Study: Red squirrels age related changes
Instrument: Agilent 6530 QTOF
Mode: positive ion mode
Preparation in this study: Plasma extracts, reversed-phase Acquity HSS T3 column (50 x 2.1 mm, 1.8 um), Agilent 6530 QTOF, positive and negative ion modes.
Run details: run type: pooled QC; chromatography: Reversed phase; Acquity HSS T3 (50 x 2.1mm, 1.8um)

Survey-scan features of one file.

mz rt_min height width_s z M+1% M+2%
550.880 23.95 8.6e3 3 - - -
615.358 23.95 6.9e3 4 - - -
631.341 23.95 3.9e3 2 - - -
948.146 23.95 3.8e3 5 2 119 -
983.733 23.95 2.5e3 5 1 67 -
674.950 23.97 1.0e4 3 2 87 -
752.521 23.97 9.5e3 7 1 49 -
683.943 23.97 5.9e3 4 - - -
764.523 23.98 8.5e3 4 1 45 -
682.947 23.98 4.9e3 4 - - -
684.938 23.98 3.3e3 3 2 65 -
716.576 23.98 2.4e3 5 1 40 -
500.314 23.99 5.8e3 4 1 37 -
726.545 23.99 5.1e3 5 - - -
613.250 23.99 4.6e3 6 - - -
799.527 24.00 1.3e4 4 2 98 -
418.741 24.00 1.2e4 5 2 49 -
502.332 24.00 6.2e3 5 1 28 -
808.519 24.00 5.7e3 3 2 93 -
769.559 24.00 3.4e3 4 - - -
683.443 24.00 7.5e3 5 1 61 -
693.478 24.00 7.0e3 7 1 41 -
738.511 24.00 6.9e3 7 1 44 -
419.740 24.00 6.6e3 5 2 44 -
417.741 24.00 3.9e3 6 2 51 -
921.483 24.00 3.5e3 7 1 82 -
463.300 24.00 2.8e3 8 - - -
561.399 24.01 1.1e4 7 1 35 -
605.433 24.01 9.6e3 3 1 39 13
517.372 24.01 8.6e3 7 1 30 -
649.450 24.01 8.4e3 7 1 48 -
639.409 24.01 7.3e3 6 1 39 -
595.383 24.01 7.0e3 7 1 36 -
870.523 24.01 7.0e3 6 1 51 -
551.357 24.01 6.9e3 7 1 38 -
615.265 24.01 6.4e3 4 1 41 -
473.346 24.01 6.2e3 8 1 28 -
864.508 24.01 5.0e3 6 1 55 31
882.482 24.01 4.6e3 5 1 59 64
737.520 24.01 4.6e3 3 - - -
507.333 24.01 4.4e3 8 1 38 -
771.492 24.01 3.1e3 3 - - -
409.165 24.01 2.7e3 5 - - -
581.369 24.01 2.4e3 5 - - -
860.497 24.02 8.6e3 4 1 47 46
702.544 24.02 4.3e3 4 - - -
122.978 24.02 2.4e3 8 - - -
173.961 24.03 7.4e3 8 - - -
116.986 24.03 4.8e3 7 - - -
113.976 24.03 3.5e3 7 - - -
155.003 24.03 3.3e3 6 - - -
205.987 24.03 3.2e3 7 - - -
176.954 24.03 3.0e3 6 - - -
724.524 24.03 2.9e3 3 - - -
140.995 24.04 1.4e4 7 - - -
901.726 24.04 1.3e4 3 1 66 26
127.957 24.04 8.8e3 8 - - -
101.965 24.04 6.2e3 8 - - -
174.958 24.04 5.6e3 6 - - -
159.983 24.04 4.9e3 7 - - -
167.009 24.04 4.3e3 8 - - -
872.766 24.04 3.7e3 4 1 65 35
138.972 24.04 3.3e3 8 - - -
133.930 24.04 3.0e3 6 - - -
876.554 24.05 1.2e4 3 1 54 -
142.990 24.05 5.6e3 8 - - -
589.248 24.05 5.0e3 3 1 38 -
126.986 24.05 3.2e3 8 - - -
836.505 24.05 3.0e3 4 1 69 -
846.534 24.05 3.0e3 4 - - -
214.988 24.05 3.0e3 14 - - -
855.734 24.05 3.0e3 5 - - -
791.033 24.05 2.9e3 3 2 100 -
476.316 24.05 5.1e3 4 - - -
832.557 24.05 3.5e3 2 - - -
691.575 24.05 3.3e3 3 1 50 -
796.516 24.05 2.7e3 6 2 55 -
714.548 24.05 2.7e3 5 - - -
788.023 24.05 2.3e3 6 - - -
787.529 24.06 6.3e3 8 - - -
749.036 24.06 5.8e3 6 2 88 -
761.035 24.06 5.5e3 3 2 102 -
758.026 24.06 3.7e3 3 - - -
764.045 24.06 3.3e3 3 2 108 -
752.040 24.06 3.2e3 6 - - -
770.027 24.06 2.6e3 4 2 120 -
771.028 24.06 2.3e3 4 - - -
399.764 24.07 5.2e3 5 2 58 -
771.512 24.07 2.5e3 4 2 49 -
741.538 24.07 2.5e3 6 - - -
792.550 24.08 8.6e3 7 1 76 -
381.251 24.08 7.1e3 5 2 44 -
397.264 24.08 4.4e3 5 - - -
379.754 24.08 2.6e3 5 - - -
798.510 24.09 1.1e4 5 - - -
776.577 24.09 7.1e3 5 1 56 -
730.034 24.09 2.6e3 4 - - -
731.534 24.10 1.3e4 4 2 82 -
401.763 24.10 9.8e3 5 2 47 -
728.551 24.10 7.4e3 5 1 26 -
731.032 24.10 4.3e3 5 - - -
705.910 24.10 3.8e3 4 - - -
728.032 24.10 3.6e3 5 - - -
392.765 24.10 2.4e3 6 - - -
380.251 24.10 1.4e4 6 2 50 -
379.252 24.10 4.9e3 6 - - -
805.518 24.10 4.3e3 3 - - -
824.578 24.10 2.4e3 2 - - -
373.259 24.10 2.3e3 4 2 39 -
795.521 24.11 3.4e3 6 2 52 -
434.760 24.12 6.5e3 4 2 47 -
788.526 24.12 4.5e3 5 - - -
786.040 24.12 4.5e3 4 2 112 -
752.539 24.12 3.1e3 3 1 53 -
844.506 24.12 2.7e3 7 - - -
758.021 24.12 2.5e3 3 - - -
877.722 24.13 5.1e3 4 1 69 -
824.564 24.13 2.7e3 3 - - -
777.048 24.14 3.8e3 3 2 120 -
782.023 24.14 2.3e3 3 - - -
774.542 24.15 8.6e3 3 2 52 -
403.756 24.15 5.1e3 3 2 60 -
783.027 24.15 4.5e3 3 1 70 41
815.528 24.15 3.3e3 13 2 68 -
890.514 24.15 2.8e3 4 1 68 -
526.330 24.15 2.8e3 4 1 41 -
896.533 24.15 2.7e3 3 - - -
886.507 24.15 2.6e3 4 1 68 57
464.315 24.15 2.4e3 5 - - -
431.748 24.15 7.9e3 3 2 50 -
361.168 24.15 5.5e3 3 1 21 48
432.747 24.15 4.3e3 3 2 45 -
430.750 24.15 4.1e3 3 2 56 -
794.546 24.15 3.5e3 10 - - -
908.491 24.15 3.4e3 3 1 66 66
464.311 24.15 2.8e3 4 - - -
825.544 24.16 1.2e4 3 2 95 -
502.330 24.16 1.1e4 4 1 32 -
834.526 24.16 6.0e3 3 2 104 -
816.543 24.16 4.1e3 4 2 63 -
804.032 24.16 4.0e3 5 - - -
707.544 24.16 3.8e3 3 1 26 -
810.025 24.16 3.3e3 17 - - -
795.032 24.16 2.6e3 8 2 94 -
800.534 24.17 6.7e3 3 2 88 -
813.540 24.17 6.2e3 3 2 87 -
391.757 24.17 4.1e3 4 2 48 -
822.536 24.17 3.8e3 3 - - -
760.565 24.20 3.1e3 5 - - -
786.572 24.20 3.6e3 3 - - -
714.506 24.23 3.1e3 5 1 41 -
740.529 24.24 1.2e4 5 1 49 17
775.526 24.24 8.0e3 5 2 95 -
790.032 24.24 3.1e3 7 1 52 -
797.028 24.24 2.4e3 9 - - -
405.741 24.24 2.3e3 8 - - -
406.741 24.25 9.3e3 7 2 38 -
797.523 24.25 7.0e3 5 2 90 -
337.166 24.25 5.2e3 10 1 24 -
419.256 24.25 4.1e3 7 - - -
751.572 24.25 9.6e3 4 1 50 20
407.740 24.25 5.0e3 6 1 28 -
762.529 24.25 3.8e3 5 - - -
285.133 24.25 3.2e3 10 2 46 -
335.155 24.25 3.0e3 12 - - -
503.333 24.25 2.5e3 7 - - -
791.543 24.26 7.9e3 5 2 90 -
824.572 24.26 4.9e3 3 - - -
367.338 24.26 4.6e3 4 1 30 -
384.273 24.26 3.6e3 4 2 48 -
803.557 24.26 3.3e3 7 - - -
786.559 24.26 3.2e3 3 - - -
846.544 24.26 2.7e3 5 - - -
145.955 24.27 1.3e4 9 1 12 16
615.263 24.27 6.8e3 5 1 38 -
182.970 24.27 4.6e3 10 - - -
116.986 24.27 3.3e3 6 - - -
174.959 24.27 3.3e3 6 - - -
716.558 24.27 3.1e3 4 - - -
825.564 24.27 3.1e3 4 - - -
846.535 24.27 3.1e3 5 - - -
800.535 24.27 2.8e3 9 2 69 -
99.970 24.28 1.2e4 9 - - -
794.567 24.28 9.9e3 5 1 58 -
140.996 24.28 9.7e3 9 - - -
127.957 24.28 6.3e3 9 - - -
877.726 24.28 5.0e3 4 1 62 44
101.965 24.28 4.4e3 8 - - -
878.564 24.28 4.1e3 4 1 56 34
159.982 24.28 3.6e3 8 - - -
469.363 24.28 3.2e3 4 - - -
717.582 24.28 3.2e3 5 - - -
777.033 24.28 2.7e3 9 2 84 -
113.976 24.28 2.4e3 9 - - -
738.527 24.28 2.2e3 4 - - -
141.960 24.29 9.3e3 9 - - -
173.961 24.29 5.8e3 9 - - -
857.583 24.29 5.1e3 7 - - -
385.755 24.29 4.6e3 4 2 53 -
142.990 24.29 3.9e3 8 - - -
866.523 24.29 3.9e3 6 1 50 27
872.536 24.29 3.3e3 5 - - -
469.370 24.29 3.1e3 4 - - -
862.512 24.29 2.7e3 4 1 61 54
126.986 24.29 2.4e3 5 - - -
205.988 24.29 2.3e3 8 - - -
792.549 24.30 1.1e4 8 1 53 -
766.568 24.30 8.9e3 5 1 48 -
802.552 24.30 7.1e3 7 - - -
763.052 24.30 4.0e3 4 2 109 -
884.495 24.30 3.5e3 7 - - -
562.400 24.30 2.8e3 17 - - -
138.972 24.30 2.7e3 9 - - -
214.989 24.30 2.3e3 6 - - -
419.749 24.30 1.0e4 10 2 50 -
372.273 24.30 7.8e3 4 2 41 -
810.539 24.30 6.1e3 9 1 67 -
420.749 24.30 5.2e3 10 1 31 -
402.770 24.30 2.4e3 6 2 57 -
772.032 24.30 2.4e3 4 1 70 38
796.040 24.30 2.3e3 7 - - -
923.499 24.30 2.3e3 8 1 68 40
816.548 24.31 7.2e3 8 2 72 -
418.750 24.31 3.4e3 12 - - -
617.280 24.31 2.9e3 5 1 53 -
605.424 24.32 7.3e3 13 1 33 -
504.344 24.32 4.0e3 5 1 31 -
683.435 24.32 3.9e3 9 1 48 -
507.329 24.32 3.5e3 15 1 33 -
813.542 24.33 1.1e4 5 2 105 -
822.530 24.33 5.6e3 7 2 102 -
818.048 24.33 2.4e3 7 - - -
430.748 24.34 3.1e3 4 2 54 -
821.537 24.34 2.3e3 6 2 97 -
825.541 24.35 8.4e3 4 2 89 -
431.749 24.35 5.3e3 6 2 70 -
835.028 24.35 4.4e3 2 1 84 -
385.167 24.35 3.7e3 4 1 26 42
444.758 24.35 2.4e3 4 2 52 -
764.524 24.35 1.4e4 3 1 49 -
838.549 24.35 2.6e3 5 2 91 -
847.539 24.35 2.6e3 8 2 81 -
836.539 24.35 2.6e3 4 - - -
739.571 24.36 8.8e3 3 - - -
814.547 24.36 7.5e3 6 2 64 -
772.566 24.36 5.5e3 7 - - -
817.551 24.36 4.7e3 8 - - -
435.769 24.36 4.6e3 4 2 51 -
378.271 24.36 4.0e3 4 2 42 -
704.567 24.36 2.6e3 2 - - -
478.330 24.37 1.2e4 7 1 26 -
591.263 24.37 5.1e3 12 1 56 -
361.169 24.38 5.4e3 3 1 23 41
824.035 24.38 4.3e3 2 2 66 -
812.545 24.38 2.6e3 11 - - -
801.541 24.39 1.4e4 3 2 111 -
811.027 24.39 6.2e3 4 1 55 18
811.560 24.39 6.0e3 3 - - -
720.553 24.41 2.9e3 3 1 48 -
789.537 24.42 4.0e3 3 - - -
740.526 24.42 3.6e3 3 - - -
798.526 24.42 3.0e3 3 - - -
833.586 24.50 1.3e4 6 - - -
716.522 24.50 7.0e3 4 1 42 -
339.165 24.50 2.4e3 4 1 27 -
786.027 24.50 2.4e3 4 - - -
777.540 24.50 1.4e4 4 2 94 -
786.536 24.50 6.8e3 3 - - -
787.028 24.50 6.6e3 4 2 94 -
790.544 24.50 6.5e3 4 1 39 -
407.749 24.50 5.2e3 4 2 41 -
854.566 24.50 4.1e3 4 1 49 25
406.748 24.50 3.1e3 4 2 55 -
420.260 24.50 2.9e3 3 - - -
381.352 24.50 2.7e3 3 - - -
408.248 24.50 2.4e3 4 - - -
799.035 24.50 2.4e3 3 2 94 -
408.747 24.50 2.3e3 5 - - -
478.330 24.51 1.0e4 4 1 28 9
591.262 24.51 5.0e3 4 1 43 16
754.577 24.51 4.7e3 5 1 53 -
789.539 24.51 4.1e3 4 2 76 -
140.995 24.51 4.0e3 5 - - -
756.561 24.51 3.2e3 5 1 56 -
811.039 24.51 2.7e3 5 - - -
410.760 24.51 2.6e3 4 2 59 -
802.549 24.52 1.1e4 4 2 101 -
814.566 24.52 6.2e3 4 - - -
812.035 24.52 4.7e3 4 - - -
141.959 24.52 4.0e3 5 - - -
806.058 24.53 4.2e3 3 - - -
361.169 24.53 3.7e3 4 1 31 54
807.049 24.53 2.5e3 3 - - -
827.554 24.54 8.4e3 3 2 88 -
820.584 24.54 7.0e3 4 - - -
432.756 24.54 4.0e3 3 - - -
837.046 24.54 3.3e3 4 2 100 -
730.575 24.55 3.6e3 4 - - -
768.579 24.55 1.1e4 3 1 43 -
815.558 24.55 8.4e3 4 2 78 -
824.544 24.55 4.1e3 4 2 103 -
791.047 24.55 2.3e3 7 - - -
816.055 24.56 6.9e3 5 1 34 -
812.547 24.62 9.2e3 5 2 75 -
805.058 24.62 4.4e3 8 - - -
504.346 24.63 9.7e3 9 1 30 -
430.381 24.63 6.7e3 4 - - -
337.168 24.63 6.2e3 11 1 21 45
764.528 24.63 5.7e3 4 1 46 -
617.279 24.63 4.8e3 10 1 46 19
419.756 24.63 3.9e3 6 2 52 -
431.389 24.64 1.2e4 4 1 35 10
748.537 24.64 5.3e3 4 1 43 -
420.756 24.64 4.8e3 6 2 62 -
421.756 24.64 3.1e3 7 2 44 -
886.512 24.64 2.7e3 7 1 64 65
84.960 24.65 1.3e4 4 - - -
145.954 24.65 7.1e3 4 - - -
385.281 24.65 6.7e3 3 2 43 -
99.969 24.65 6.5e3 3 - - -
140.995 24.65 5.0e3 4 - - -
777.069 24.65 4.6e3 5 2 93 -
433.265 24.65 3.0e3 9 2 66 -
778.064 24.65 2.8e3 5 2 96 -
182.970 24.65 2.7e3 4 - - -
756.560 24.65 2.6e3 3 - - -
168.983 24.66 1.3e4 4 - - -
141.959 24.66 5.9e3 4 - - -
842.568 24.66 5.1e3 4 1 58 -
478.329 24.66 4.1e3 9 - - -
127.957 24.66 3.7e3 4 - - -
381.352 24.66 3.3e3 4 1 36 -
116.986 24.66 2.4e3 4 - - -
868.542 24.66 2.4e3 8 - - -
173.962 24.66 2.3e3 5 - - -
423.769 24.66 6.6e3 5 2 60 -
824.557 24.66 2.7e3 11 - - -
798.049 24.66 2.7e3 4 - - -
826.553 24.66 2.4e3 7 - - -
363.181 24.66 2.3e3 3 - - -
754.588 24.68 1.2e4 5 1 33 -
858.597 24.68 7.6e3 9 1 66 -
718.574 24.69 4.0e3 5 1 42 17
925.513 24.69 3.3e3 8 1 77 -
789.561 24.70 6.9e3 5 - - -
591.263 24.70 6.2e3 7 1 40 15
877.725 24.70 3.4e3 5 1 59 -
819.055 24.70 3.3e3 11 - - -
791.571 24.71 4.2e3 13 - - -
828.558 24.71 2.7e3 14 2 85 -
832.054 24.71 2.4e3 7 - - -
831.056 24.71 2.3e3 5 - - -
724.527 24.73 1.1e4 4 1 51 -
436.777 24.73 2.7e3 6 2 70 -
816.581 24.74 7.7e3 4 1 51 -
417.769 24.74 6.7e3 5 2 49 -
815.576 24.74 3.5e3 3 - - -
822.586 24.75 6.7e3 10 1 58 -
386.762 24.76 3.5e3 6 2 57 -
764.553 24.76 3.3e3 4 1 52 -
530.361 24.76 2.9e3 4 1 37 -
829.588 24.76 2.6e3 7 - - -
823.062 24.76 2.4e3 6 - - -
182.975 24.76 2.3e3 3 - - -
424.777 24.76 1.1e4 4 2 42 -
813.597 24.76 8.9e3 4 - - -
145.954 24.76 7.5e3 9 1 11 -
141.959 24.76 6.8e3 6 - - -
750.542 24.76 4.0e3 4 1 51 -
814.571 24.76 3.8e3 7 - - -
823.581 24.76 3.6e3 10 - - -
605.281 24.76 3.3e3 7 1 55 19
776.574 24.76 3.0e3 6 - - -
101.965 24.76 2.6e3 6 - - -
492.345 24.77 4.7e3 4 1 36 -
337.166 24.77 4.3e3 4 1 27 39
820.054 24.77 3.8e3 6 1 49 -
792.059 24.77 3.2e3 4 - - -
127.957 24.78 3.7e3 10 - - -
801.056 24.78 3.3e3 5 2 92 -
433.765 24.78 3.0e3 7 2 51 -
826.053 24.78 2.8e3 9 - - -
414.757 24.78 2.4e3 5 2 66 -
700.529 24.78 2.4e3 5 1 52 -
413.760 24.78 2.3e3 6 2 55 -
798.055 24.79 5.8e3 5 - - -
800.565 24.79 3.3e3 5 - - -
730.539 24.79 2.9e3 4 - - -
817.062 24.81 3.9e3 8 - - -
335.151 24.81 2.4e3 5 - - -
412.271 24.82 1.4e4 6 2 39 -
803.555 24.82 1.2e4 5 2 98 -
813.042 24.82 5.4e3 5 1 56 18
506.361 24.82 4.7e3 5 1 41 -
825.557 24.82 3.2e3 10 1 81 -
420.756 24.83 9.7e3 6 2 51 -
421.755 24.83 5.1e3 4 2 47 -
619.293 24.83 4.5e3 5 1 42 -
403.773 24.83 3.2e3 4 2 46 -
817.564 24.83 2.8e3 3 - - -
